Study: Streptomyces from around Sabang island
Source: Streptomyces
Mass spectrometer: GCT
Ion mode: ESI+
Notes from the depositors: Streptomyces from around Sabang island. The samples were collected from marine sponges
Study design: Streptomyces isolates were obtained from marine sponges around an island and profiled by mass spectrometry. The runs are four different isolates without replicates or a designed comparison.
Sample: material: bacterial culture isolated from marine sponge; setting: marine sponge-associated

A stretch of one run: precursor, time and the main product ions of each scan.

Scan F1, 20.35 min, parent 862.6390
strong (>30%): 369.2763 370.2801 441.3385 440.3369 388.2913 387.2872 846.6094 471.2935 847.6127
medium (5-30%): 442.3439 472.2913 371.2863 406.2999 389.2939 848.6221 337.2463 423.3047 405.2997 424.3167 829.6124 473.2756 338.2501 445.2946
weak (<5%): 319.2402 828.5933 443.3337 845.6245 390.2993 339.2550 407.3100 369.8995 406.4185 372.2865 119.0813 295.2239 425.2902

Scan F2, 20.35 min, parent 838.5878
strong (>30%): 446.2947 445.2861 447.2974
medium (5-30%): 448.3021 431.2911 450.3427 418.1430 412.1873 411.1870 417.2676 357.2427 414.3067 838.5903 375.2638 413.3090
weak (<5%): 420.2324 449.1985 449.3166 449.4085 429.1903 395.2866 499.3633 147.0826 281.0779 416.2200 379.2739 448.7679 293.2226 452.2009 330.0700 359.2172 345.3047 823.4659 127.0465 256.2071 319.2198

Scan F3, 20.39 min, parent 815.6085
strong (>30%): 387.2868 369.2751 388.2904 370.2795
medium (5-30%): 405.2968 406.3040 389.2935 337.2498 371.2807 423.3087 424.3164 338.2534 357.2755
weak (<5%): 319.2380 320.2402 115.0752 275.1987 390.2956 105.0685 407.3045 358.2835 107.0821 339.2598 261.1774 425.3354 327.2249 355.2649 798.5967

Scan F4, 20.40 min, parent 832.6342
strong (>30%): 440.3350 369.2766 441.3366 370.2787 387.2869 388.2894
medium (5-30%): 405.2981 442.3401 406.2991 423.3081 816.5978 424.3102 371.2829 337.2483 338.2561 389.2901 319.2382 815.5994
weak (<5%): 817.6042 320.2434 407.3013 445.2871 357.2828 339.2614 443.3246 425.3184 115.0749 358.2721

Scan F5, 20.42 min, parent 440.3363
strong (>30%): 369.2771 387.2874
medium (5-30%): 370.2797 388.2885 337.2520
weak (<5%): 105.0717 319.2422 107.0856 405.2975 119.0835 371.2789 338.2462 143.0797 440.3366 109.0928 389.2857 275.1992 327.2250 133.1188

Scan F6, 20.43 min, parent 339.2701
strong (>30%): 321.2533 105.0664
medium (5-30%): 296.3009 322.2622 276.8809 319.2222 98.0820 292.2125 125.0900 337.2205 115.0496 96.0437 133.0566 145.0928 110.0953 111.0767 311.1697 320.2627 310.1535 264.1780 279.2121 277.2160 120.0723 129.0642 238.1728 328.9148 265.1834
weak (<5%): 322.0061 287.2349 265.0258 320.9568 324.7348

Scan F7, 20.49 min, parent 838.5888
strong (>30%): 446.2899 445.2893 447.2903
medium (5-30%): 450.3103 539.3813 448.2914 449.2380 411.2003 415.2797 463.2902 487.3160 448.1806 413.2979 824.3774 445.4445 593.4107 427.1784 358.2887 432.3217 480.3110 355.1548 411.3206 488.2861
weak (<5%): 702.2280 417.3179 465.2950 492.3052 441.2412 627.2979 412.2804 306.0794 435.2863 447.1262 319.1843 374.2752 296.2227

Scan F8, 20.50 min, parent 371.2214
strong (>30%): 371.2180 355.2590 337.2467
medium (5-30%): 105.0687 291.2388 369.2871 119.0925 356.2618 121.1011 369.1953 107.0790
weak (<5%): 357.2756 338.2538 275.1969 313.2595 261.1947 292.2528 101.0526 109.0895 352.0527 95.0806 265.1606 147.0630 131.0904 197.1382 120.1111 133.0839 302.2207 273.2149 287.1944 217.1185 279.2325 327.2864 336.1564 337.6642 355.8745

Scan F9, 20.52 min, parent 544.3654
strong (>30%): 355.2610
medium (5-30%): 356.2660 373.2729 337.2494 357.2690
weak (<5%): 374.2797 105.0680 338.2618 107.0844 319.2427 491.3131 119.0887 391.2819 109.0977 145.1033

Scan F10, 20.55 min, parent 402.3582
strong (>30%): 283.2610 402.3561
medium (5-30%): 383.3310 284.2596 384.3283
weak (<5%): 365.3228 105.0668 109.0982 369.2737 288.0935 367.2318 286.0371 100.0708 285.2684 272.2184 287.1032 325.2456 400.2810 285.3379 107.0814 301.2510 280.2106 281.2123 367.3185 323.1862 211.1339 354.1869 400.1342 357.2417 95.0806 117.0995 182.1054 136.0509 147.1177 274.2202 283.1331

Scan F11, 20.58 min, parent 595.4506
strong (>30%): 577.4328 559.4232 578.4357
medium (5-30%): 560.4272 595.4447 579.4435
weak (<5%): 561.4339 91.0485 120.0733 105.0692 107.0829 541.3978

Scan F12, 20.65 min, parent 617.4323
strong (>30%): 617.4250
medium (5-30%): 614.4487
weak (<5%): 355.2497 615.4235 373.2828 383.3179 345.1620 413.2585 315.1856 601.4335 401.3240 499.3892 406.6865 289.2392 597.4349 105.0663 249.1464 414.3089 467.1976 565.3279 331.2355 409.3063 111.0521 278.2539 374.2597 349.1066 479.3510 353.1056 416.3114 420.3355 156.9958 267.1813 301.1710 323.1510 385.3387 389.2815

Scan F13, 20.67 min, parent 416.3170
strong (>30%): 416.3124 323.2756 341.2821 414.2584 107.0825
medium (5-30%): 342.2861 397.2881 324.2767 302.1016 95.0829 397.2252 355.2417 105.0645 119.0853 383.2020 337.2397 123.1151 356.2577 109.0993 121.0990 135.1131 373.2662 320.2208 336.2318 381.3007 271.2064 322.3325 344.1284 294.2221 93.0655 146.0612 117.0760 377.1761 179.0114 398.2183 111.0410

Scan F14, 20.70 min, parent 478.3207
strong (>30%): 478.3177 434.2569
medium (5-30%): 390.1918 435.2597 405.2174
weak (<5%): 285.1358 329.1940 391.2042 406.2225 449.2811 448.2708 442.3295 436.2690 420.2579 462.2743 301.1706 419.2416 286.1429 376.1898 409.3180 333.1266 450.2871 339.2670 440.3361 443.3297 421.2504 362.1913 427.3072 330.1887 361.1547 441.3579 378.2017 463.2906 393.2257 377.1945 363.1792

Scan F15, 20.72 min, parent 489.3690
strong (>30%): 471.3546
medium (5-30%): 414.2943 355.2584 472.3580 473.3554 105.0632 337.2492 109.0951 321.2599 453.2993 356.2686 335.2275 107.0811 487.3063 389.2683 341.1787
weak (<5%): 133.0941 114.0814 100.0683 272.0953 319.2173 349.2628 438.2844 121.1045 358.2671 93.0669 373.2811 421.2932 299.1069 340.2667 412.2707 405.2934 268.1061 113.0838 120.0720 263.1425

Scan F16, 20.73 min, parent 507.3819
strong (>30%): 471.3547
medium (5-30%): 472.3629 414.2984 470.3612 355.2577 489.3675 100.0736 119.0829 339.2610 337.2597
weak (<5%): 473.3563 323.2305 115.0820 309.2124 105.0667 295.2097 321.2444 455.3300 436.3283 474.3397 437.3227 490.3749 415.2987 356.2652 454.3228 283.2031 488.3634 107.0788 307.1879 349.2478 471.9048 281.1772 135.1096 297.2016 389.2759 429.3207

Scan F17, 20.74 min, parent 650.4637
strong (>30%): 597.4107 371.2552 353.2506 633.4265 335.2328 598.4184 615.4214 616.4301 579.3929
medium (5-30%): 634.4338 354.2490 107.0792 635.4271 432.3194 431.2528 389.2599 133.1034 108.0757 413.2755 315.1991 373.2682 311.1902 317.2304 105.0671 413.1190 119.0858 317.1663 617.4428 111.0775 401.3333 580.4048 589.2815 599.4095 323.0945 471.3066 443.3162

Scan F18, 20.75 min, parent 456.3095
strong (>30%): 456.3065 422.3360
medium (5-30%): 423.3504 440.3507 95.0762 383.3302 339.2644
weak (<5%): 454.3130 105.0603 419.3129 441.3329 107.0835 93.0673 453.2195 91.0495 131.0733 303.1615 255.1844 310.2213 370.2239 319.1631 415.2849 110.0815 438.3149 285.2460 418.2617 119.0815 130.0765 355.2637 326.2084 423.2095 340.2555 300.2357 329.2601 262.1240 314.1612

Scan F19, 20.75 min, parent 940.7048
strong (>30%): 471.3666 490.3628 472.3485 489.3670 507.3814 529.3594 508.3762 491.3759 528.3566 355.2646 633.4140 927.6708 524.3882 437.2473 458.3635 473.3524
medium (5-30%): 356.2552 321.2527 495.2982 466.3692 476.2124 485.3438 467.2600 714.4741 298.2440 534.2363 550.3733 618.4109 134.0899 371.0408 510.3524 572.1962 715.1414 435.1781 470.2234 514.3039

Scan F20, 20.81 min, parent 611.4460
strong (>30%): 593.4260 575.4221 594.4354
medium (5-30%): 299.2324 421.3381 576.4226 611.4379 102.0877 595.4282 339.2527 119.1147 315.1837 109.1031
weak (<5%): 414.2893 609.2881 422.3681 577.4149 121.0796 373.2708 608.3923 440.3418 439.3385 457.3828 476.4452 593.0329 477.3173 365.2503 355.0759 399.1873 355.2492 359.2162 371.2528 603.0642 100.0740 420.3222 433.3119

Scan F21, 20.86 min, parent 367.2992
strong (>30%): 295.2402 313.2458
medium (5-30%): 296.2362 105.0635 107.0790 331.2518 119.0825 349.3134 297.2572 365.1260 131.0828 314.2575 309.2389 91.0463 292.1974 338.1087 255.2027 95.0820 94.0739 146.0946 113.0883 93.0657 121.0995 111.1036 363.0218
weak (<5%): 286.2231 287.2358 290.1664 277.2073 115.0554 314.3638 357.1383 291.1515 351.2813 120.0442 122.0902

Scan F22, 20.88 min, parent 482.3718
strong (>30%): 465.3294 293.2032 367.2898 157.1205 309.2054 311.2275 263.1069 348.1541 445.2984 319.1388 349.2601 409.3098 431.3590 302.1932 91.0475 137.0988 343.0369 107.0877 315.1043 99.0251 285.1579 338.1729 440.2744 158.1138 339.2665 354.0679 404.2487 444.3264 257.1778 344.2128 456.3181 105.0367 402.1813 305.0719 313.0688 104.0590

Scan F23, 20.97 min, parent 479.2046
strong (>30%): 265.0806 136.0401
medium (5-30%): 108.0433 266.0806 126.0512 409.3050 146.0184 154.0488
weak (<5%): 109.0941 465.3405 427.3173 237.0972 295.2287 164.0282 137.0355 117.0868 267.0916 343.1367 95.0289 119.0853 410.2967 477.3013 353.2651 315.9953 276.2141 120.0899 115.0776 441.3692 105.0562 135.0560 367.1457 97.0790 124.0346 437.2639 130.0721 390.9743

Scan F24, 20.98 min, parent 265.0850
strong (>30%): 119.0844 105.0669 238.1038 115.0500 120.0837
medium (5-30%): 109.0594

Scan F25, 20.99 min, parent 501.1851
strong (>30%): 501.1843 499.3009 287.0658 369.3056 338.1588
medium (5-30%): 445.3358 320.2471 351.3046 367.2718 275.1952 325.2289 347.1987 327.2765 365.2298 91.0488 473.1891 303.2439 358.2523 113.0922 295.2353 315.1152 329.1414 348.1289 486.3336 357.2728 399.0850 262.0157 361.1854 98.0895 313.2057 366.2383 346.1308 371.2866 468.2863 337.2382 288.0621

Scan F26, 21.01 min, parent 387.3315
strong (>30%): 369.3133 351.2985
medium (5-30%): 370.3172 371.2448 91.0464 367.2881 385.2301 119.0745 120.0843 121.0946 129.0624 253.1857 368.1695 274.2273 333.2558 353.2945 113.0873 110.1005 256.2120 295.2281 308.9559 315.1606 325.3251 109.0962 293.2679 312.3183 175.1406 352.3025 366.3091 107.0813 297.2552 93.0671 362.1701 105.0808 341.1943 313.2086

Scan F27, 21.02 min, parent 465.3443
strong (>30%): 106.0627 324.2032 463.2643 384.2937 325.2661 395.3041 449.2801 383.3404 341.2523 363.1615 118.0715 130.0471 329.1270 101.0952 325.1588
medium (5-30%): 278.2209 413.2909 293.2068 430.2697 384.0951 396.2862 450.3204 350.1947 123.0762 117.0597 343.1306 367.2121 389.2603 422.2539 429.1912 295.2157 309.1940 431.3035 317.1738 316.1913 417.0768

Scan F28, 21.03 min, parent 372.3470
strong (>30%): 283.2588 372.3414 355.2571
medium (5-30%): 284.2646 356.2658 279.1909 352.3076 357.2847 370.2386 105.0577 107.0415
weak (<5%): 103.0490 331.2151 326.1723 327.1869 137.0934 145.1037 263.0705 317.2452 263.2040 287.1752 303.2316 307.0765 281.1711 143.0959 335.2673 267.2184 280.0035 128.0853 354.2100 354.3354 300.2990 285.2590 330.2116 222.2661 299.2350

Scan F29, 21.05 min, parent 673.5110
strong (>30%): 673.5057
medium (5-30%): 657.4839 671.4471
weak (<5%): 365.2266 670.9383 412.3429 118.0809 300.1187 385.3067 670.3981 291.1910 284.1821 445.3410 536.3326 361.2218 108.0370 539.3887 610.2971 639.3819 660.4108 107.0828 658.3683 349.2437 283.1281 601.2781 117.0948 399.2139 304.1828 154.0746 470.3683 388.0261 433.0896 493.2389 532.2339 537.2141 636.3611

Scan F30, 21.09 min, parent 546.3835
strong (>30%): 475.3156 493.3281 121.0625 476.3166 494.3304
medium (5-30%): 544.4084 495.3302 355.2569 477.3259 103.0491 337.2459 380.3333 382.3446
weak (<5%): 93.0648 503.4049 496.3152 511.3504 381.3343 413.3018 469.3830 504.4164 296.2276 412.2533 120.0417 373.2821 122.0624 104.0526 532.2741 278.2120 329.1311 475.0253 356.2715 456.2876 113.0165 92.0499 391.3040

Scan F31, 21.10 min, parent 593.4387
strong (>30%): 559.4227 577.4333 560.4260 578.4375
medium (5-30%): 575.4217
weak (<5%): 557.4011 579.4280 561.4205 576.4274 120.0793 459.3217 339.2621 591.4285 558.4241 103.1196 424.3480 303.1166 321.2401 541.3959 133.1003 574.2640 91.0475 107.0844 414.2755 457.2092 542.4004 419.4457 139.0808 391.1636 349.2317 351.1630 325.2296 298.0850 560.1650 576.7455 159.1006

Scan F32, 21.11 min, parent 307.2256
strong (>30%): 296.0441 288.2005 305.1861 289.1805 105.0750 91.0487 291.1768
medium (5-30%): 110.0979 122.0542 247.0993 109.0573 131.0801 97.0609 107.0471 281.1063 134.0896 278.0326 161.1382 275.2188 162.8792 250.0423 90.8744 263.1980 289.7763 271.1819 273.7490 182.0893 279.0466 288.0851 290.3608
weak (<5%): 287.9700

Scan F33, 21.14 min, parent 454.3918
strong (>30%): 365.3177 383.3289
medium (5-30%): 384.3342 366.3233 401.3384 421.3030
weak (<5%): 105.0680 367.3140 109.1010 385.3384 402.3465 121.1009 119.0811 381.3168 283.2359 117.0661 422.3052 95.0833 145.1027 417.3320 253.1916 131.0814 271.2073 255.2068 365.0428 353.3193

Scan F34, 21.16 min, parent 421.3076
strong (>30%): 367.3042 349.2937 385.3148 121.1005
medium (5-30%): 105.0725 405.2597 365.3005 369.2836 283.1339 272.1314 404.2078 142.0799 271.1629 338.2210 368.3806 210.1394 101.0662 91.0531 386.2405 143.0777 310.9705 347.1994 419.2772 119.0753 387.2472 273.1485 384.3261 130.0702 136.0532 302.1730 357.1237 391.1536 343.2663 327.2691 370.2543 155.1518

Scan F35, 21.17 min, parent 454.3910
strong (>30%): 365.3179 383.3281
medium (5-30%): 366.3213 384.3335 401.3389 421.3003
weak (<5%): 402.3441 105.0691 367.3210 385.3257 119.0820 95.0821 109.0985 107.0854 121.0975 117.0638 271.2035 281.2234 145.0987 147.1131 323.2574 357.2510 381.3162 417.3239 422.3064 283.2429

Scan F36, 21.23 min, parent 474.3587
strong (>30%): 420.3225
medium (5-30%): 438.3341 421.3240 456.3281 455.2877 110.0605 439.3463 422.3313 440.3422 337.2459
weak (<5%): 120.0874 119.0846 339.2640 338.2471 457.3576 472.2971 458.3581 295.2367 263.1863 424.2618 355.2606 103.0463 419.3253 261.1295 423.3190 300.1678 420.0383 111.0755 107.1164 175.1378 405.2668 454.4453 109.0965 257.1984 401.1447 317.1539

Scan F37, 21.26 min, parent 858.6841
strong (>30%): 367.2917 439.3377 425.2033 438.3524 368.2987 440.3401 441.2763 385.2974 423.1942
medium (5-30%): 275.1831 311.1360 603.3853 183.1705 605.3392 404.2681 431.1430 126.0952 295.2461 333.1153 383.2510 334.1915 337.0064 383.3604 406.2850 547.4580 265.1729 357.1826 518.2610 311.2325 399.1645 479.3514 629.4224 324.3264 339.3264 405.3006 457.2940

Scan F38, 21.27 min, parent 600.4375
strong (>30%): 101.0575
medium (5-30%): 583.3998 598.4710 598.3715 102.0575 355.2498 561.4498 412.3410 105.0691 353.2332 430.2883 584.3921 384.3289 293.2118 562.4329 109.1309 537.2323 295.1201 146.1011 297.1155 579.4580 407.2664 530.3531 118.0581 280.1650 433.2845 454.8683 137.0945 258.1791 313.2819 345.0350 415.2675 444.1892 115.0667 265.1866 444.3770

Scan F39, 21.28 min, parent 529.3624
strong (>30%): 529.3580
medium (5-30%): 476.3186
weak (<5%): 527.3483 435.3696 121.0588 493.2292 327.2482 299.2590 511.3411 514.3342 479.8529 527.6964 385.1541 413.2677 409.1870 112.0923 490.1369 244.9540 512.8154 440.3073 471.2726 265.0935 427.3003 309.2068 512.5132 279.1666 357.1289 368.0806 415.2751 426.3355 498.2832 95.0137 338.1881 478.3265 509.2934 321.2260

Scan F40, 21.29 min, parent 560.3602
strong (>30%): 355.2597 356.2625 373.2690
medium (5-30%): 558.2958 558.3560 369.2600 470.3348 357.2731 297.0999 471.3060 460.3679 374.2733 423.1022 543.4221 313.1321 454.3723 404.1330 328.0043 328.1331 204.1780 410.1036 499.3311 349.1957 362.1904 398.1003 411.3166 437.2927 112.0907 441.3653 545.4440
weak (<5%): 300.1277 317.1946 383.3304 135.0592 265.1799 416.2366
